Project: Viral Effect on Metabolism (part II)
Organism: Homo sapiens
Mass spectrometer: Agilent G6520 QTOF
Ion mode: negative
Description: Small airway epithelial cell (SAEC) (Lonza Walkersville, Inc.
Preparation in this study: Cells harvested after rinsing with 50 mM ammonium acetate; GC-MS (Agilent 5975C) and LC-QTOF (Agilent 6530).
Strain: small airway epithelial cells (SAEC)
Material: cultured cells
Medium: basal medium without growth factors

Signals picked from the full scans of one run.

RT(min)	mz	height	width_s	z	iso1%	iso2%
15.05	503.280	1.5e3	25	-	-	-
15.07	450.307	1.7e3	8	-	-	-
15.07	261.127	1.5e3	20	-	-	-
15.07	477.323	1.3e3	56	-	-	-
15.07	269.044	1.2e3	45	-	-	-
15.09	388.973	1.7e3	23	-	-	-
15.09	254.023	1.6e3	38	-	-	-
15.09	513.285	1.5e3	37	-	-	-
15.09	637.339	1.3e3	13	1	43	-
15.09	263.103	1.2e3	21	-	-	-
15.10	253.067	2.2e3	20	-	-	-
15.10	230.991	1.6e3	20	-	-	-
15.10	192.070	1.6e3	70	-	-	-
15.10	460.303	1.5e3	48	-	-	-
15.10	339.034	1.5e3	15	-	-	-
15.10	621.355	1.4e3	12	-	-	-
15.12	445.282	1.4e3	25	-	-	-
15.12	365.114	1.3e3	7	-	-	-
15.14	365.230	2.2e3	26	-	-	-
15.14	583.347	1.7e3	109	-	-	-
15.14	409.276	1.1e3	9	-	-	-
15.15	489.282	3.3e3	52	-	-	-
15.15	463.289	2.5e3	92	-	-	-
15.15	388.969	2.4e3	20	-	-	-
15.15	280.984	2.1e3	52	-	-	-
15.15	286.100	1.2e3	72	-	-	-
15.17	260.108	3.5e3	10	-	-	-
15.17	258.922	2.3e3	130	-	-	-
15.17	261.124	1.5e3	20	-	-	-
15.17	497.275	1.4e3	63	-	-	-
15.17	397.151	1.1e3	24	-	-	-
15.19	485.260	1.2e3	13	-	-	-
15.19	359.194	1.1e3	6	-	-	-
15.19	501.268	1.1e3	30	-	-	-
15.20	360.067	1.9e3	8	-	-	-
15.20	444.243	1.1e3	17	-	-	-
15.22	156.952	1.4e3	22	-	-	-
15.22	592.330	1.3e3	46	-	-	-
15.22	392.243	1.1e3	9	-	-	-
15.24	232.924	3.4e3	86	-	-	-
